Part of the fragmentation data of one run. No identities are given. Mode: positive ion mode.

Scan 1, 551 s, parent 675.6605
83.084:3 95.084:3 97.099:6 100.073:3 109.098:4 111.078:2 111.114:6 114.088:4 121.098:3 123.114:3 125.093:3 125.130:3 128.104:5 135.113:4 139.108:3 142.119:4 149.128:5 156.134:4 163.144:3 170.150:3 184.069:17 184.165:3 198.180:3 212.196:3 226.210:3 240.226:2 254.242:3 268.256:3 282.272:3 303.297:12 304.300:3 321.308:24 322.310:5 338.333:100 339.337:24 340.340:3

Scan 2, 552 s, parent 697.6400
86.095:2 146.979:2 184.069:5 226.946:2 360.183:1 360.255:2 360.315:100 361.318:23 362.324:4 514.446:11 515.451:4 638.438:8 639.429:3 694.110:2 694.423:1 695.419:2 695.747:2 696.100:1

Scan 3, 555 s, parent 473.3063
109.099:5 184.883:3 249.060:19 251.044:3 305.122:62 306.124:14 307.126:4 361.136:8 361.185:100 362.185:35 363.188:4 415.267:4 417.241:15 418.252:8 473.305:4

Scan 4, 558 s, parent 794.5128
86.095:2 124.996:1 146.978:2 184.069:100 185.072:5 611.451:20 612.453:6 613.462:4 614.473:1 615.483:2 664.451:1 723.519:1 735.440:19 736.442:8 737.455:3 780.532:3 790.834:1 791.162:2 791.513:1 791.840:1 792.551:2 794.510:11

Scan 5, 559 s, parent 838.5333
86.095:3 124.998:2 146.978:3 184.068:100 185.071:4 226.944:3 318.100:1 609.304:3 627.373:2 652.582:3 653.461:2 653.586:1 655.475:16 656.477:8 657.488:4 658.487:1 668.373:3 669.377:1 776.574:3 777.444:2 777.572:2 778.456:1 779.464:13 780.467:6 781.479:5 782.477:1 820.531:1 835.646:3 836.519:3 836.647:2 838.534:21

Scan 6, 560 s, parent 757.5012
81.069:3 95.085:1 117.087:2 184.068:46 185.070:3 226.944:4 313.265:6 447.276:2 505.323:2 597.476:7 598.474:2 599.488:2 601.507:2 602.515:2 611.454:2 615.481:3 617.494:3 723.530:2 754.463:2 755.475:2 757.500:100

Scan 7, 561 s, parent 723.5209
86.094:5 146.977:24 147.979:3 164.988:3 184.068:19 185.069:3 262.247:3 359.248:2 439.324:3 500.468:3 518.465:4 540.359:3 540.461:100 541.371:3 541.465:47 542.419:2 542.471:9 544.447:4 664.378:5 664.448:79 665.451:39 666.461:6 668.443:4 669.412:2 698.111:3 698.449:2 721.464:2 721.986:2 723.519:55

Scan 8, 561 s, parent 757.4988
109.100:1 121.094:1 146.977:2 184.035:1 184.068:35 185.071:3 226.946:1 313.267:4 389.236:1 447.282:1 597.473:4 598.472:1 601.499:3 611.453:1 615.467:1 616.486:1 617.501:1 630.437:1 664.442:1 755.451:2 757.501:100

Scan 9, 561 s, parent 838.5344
86.094:3 124.998:1 146.978:4 184.068:100 185.070:4 226.946:3 485.309:1 609.299:4 627.377:2 652.580:3 653.466:2 653.584:1 655.474:17 656.477:6 657.486:3 668.372:5 669.380:1 776.574:3 777.441:2 777.579:1 779.466:10 780.467:6 781.481:3 824.557:1 835.643:2 836.516:2 836.649:1 838.536:19

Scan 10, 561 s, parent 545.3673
205.078:16 206.082:2 261.102:4 341.298:4 387.175:1 443.259:8 444.268:3 499.321:6 500.322:2 545.366:100

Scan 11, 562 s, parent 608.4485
86.094:3 104.104:18 129.986:3 163.008:3 184.068:100 185.074:3 200.952:3 258.106:3 283.257:2 425.382:3 590.444:6 591.443:3 605.386:28 605.722:25 606.056:19 606.334:2 606.382:6 608.451:33

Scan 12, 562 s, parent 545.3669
205.078:16 261.106:6 331.138:2 341.296:3 387.200:3 388.206:2 443.257:24 444.261:5 499.324:9 500.328:4 545.367:100

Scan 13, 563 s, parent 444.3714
145.097:6 147.114:6 159.110:7 184.065:4 184.883:6 255.203:6 367.325:11 368.329:6 385.336:7 426.369:4 427.356:4 444.372:100

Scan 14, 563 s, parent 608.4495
104.104:16 124.998:5 129.983:2 184.068:100 184.886:2 185.071:7 200.947:5 226.949:3 258.109:4 425.388:4 590.446:4 605.382:13 605.435:4 605.727:13 606.059:7 608.449:35

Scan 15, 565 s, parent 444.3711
133.099:6 159.112:8 184.070:6 367.320:13 385.335:7 444.372:100

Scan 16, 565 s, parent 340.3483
71.048:1 83.084:1 88.074:11 89.076:1 184.066:1 268.288:1 271.318:1 338.332:2 340.348:100

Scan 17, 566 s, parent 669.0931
119.083:7 158.958:8 184.067:18 226.944:10 335.208:9 389.242:6 391.237:7 622.009:6 667.385:5 667.435:17 669.092:100

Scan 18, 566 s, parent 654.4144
184.068:10 597.372:7 654.419:100

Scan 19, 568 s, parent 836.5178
86.095:6 146.978:11 184.069:100 185.072:5 206.050:3 226.945:5 245.012:4 273.042:6 304.083:14 332.114:14 362.916:3 363.094:6 376.105:4 404.132:4 441.225:3 500.296:12 501.244:4 559.308:9 587.336:3 635.445:5 636.450:4 652.583:5 653.463:9 653.587:3 655.472:25 656.477:9 657.486:3 759.433:4 760.432:4 776.567:5 777.445:10 778.456:4 779.460:24 780.467:13 781.478:3 836.519:12

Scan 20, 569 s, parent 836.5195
86.094:6 146.978:9 184.068:100 185.073:5 226.944:5 245.010:2 273.042:6 304.082:9 332.114:11 333.118:3 363.096:4 376.104:4 404.131:3 405.140:3 500.298:5 530.278:3 559.307:4 635.440:4 652.580:4 653.458:8 654.472:3 655.474:19 656.484:4 657.483:2 759.433:3 776.569:7 777.441:7 777.580:4 778.447:3 779.457:19 780.466:5 781.477:3 810.504:2 820.525:3 834.508:3 836.521:12

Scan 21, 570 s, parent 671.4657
184.068:19 226.945:3 265.955:3 335.211:11 336.214:3 391.237:6 624.736:3 668.437:3 668.748:7 669.088:6 669.429:8 669.763:3 671.468:100

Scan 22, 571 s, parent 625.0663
184.067:14 185.074:2 216.917:2 226.945:7 329.951:2 331.944:2 393.960:2 413.964:2 415.965:2 455.973:2 475.973:3 477.976:5 539.991:10 540.988:2 557.999:2 621.932:3 622.012:100 623.014:20 625.065:47

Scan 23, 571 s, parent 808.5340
98.980:2 120.964:3 124.997:2 146.977:7 164.005:4 184.014:2 184.069:100 185.075:3 204.035:2 207.988:6 226.943:4 265.957:4 341.294:3 623.475:7 625.463:2 627.459:2 627.515:4 637.457:2 647.479:2 649.505:3 665.500:4 739.470:3 746.453:3 747.471:8 748.481:5 749.437:3 749.476:3 750.462:2 750.550:3 751.499:3 761.445:2 788.498:3 805.489:2 805.556:3 806.531:9 808.534:67

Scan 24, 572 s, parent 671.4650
184.068:21 265.951:5 335.208:5 391.235:6 625.064:5 668.419:5 668.758:10 669.094:9 669.451:29 671.468:100

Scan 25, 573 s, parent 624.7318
90.975:2 158.958:3 184.068:19 216.911:2 226.944:5 291.926:2 331.943:1 352.938:2 393.958:3 415.961:1 455.972:3 475.983:4 477.972:4 539.989:10 558.002:4 621.402:3 622.010:100 622.382:2 623.014:17 624.732:31

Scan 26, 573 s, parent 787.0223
86.095:2 95.082:1 117.065:1 120.963:1 124.997:1 146.975:2 164.004:2 184.068:100 185.071:7 201.155:2 226.944:3 341.296:3 371.231:1 447.288:1 603.521:2 605.533:5 606.540:2 621.467:2 625.500:8 626.504:4 643.462:1 644.461:2 664.450:2 723.527:3 739.489:1 741.420:2 743.440:2 766.482:2 766.544:3 767.149:1 768.554:1 783.467:2 784.460:5 784.566:1 785.482:6 787.021:73

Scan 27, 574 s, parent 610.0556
104.105:15 119.080:4 184.068:65 185.070:5 200.947:7 258.104:6 282.274:13 299.294:9 310.302:13 311.305:4 327.327:7 425.380:6 565.549:13 566.562:7 590.431:4 608.448:27 610.055:100

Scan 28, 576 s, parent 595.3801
90.975:6 158.960:6 184.068:36 184.883:4 226.949:12 252.866:17 320.852:9 346.785:4 552.355:4 595.379:100

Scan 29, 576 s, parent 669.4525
158.960:13 184.068:13 200.949:5 216.912:5 226.943:23 333.194:11 335.202:5 389.217:10 624.404:6 629.356:12 667.439:4 669.453:100

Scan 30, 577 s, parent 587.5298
90.977:2 158.961:2 226.940:2 252.869:2 585.380:1 587.533:100

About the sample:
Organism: Mus musculus
Instrument: impact
Study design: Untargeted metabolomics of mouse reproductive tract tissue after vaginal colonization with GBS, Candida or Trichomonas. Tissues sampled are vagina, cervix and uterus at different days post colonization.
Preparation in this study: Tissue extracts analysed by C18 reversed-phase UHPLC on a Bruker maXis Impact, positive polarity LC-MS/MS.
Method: C18 RP-UHPLC positive maXis Impact
Material: uterus
Accession: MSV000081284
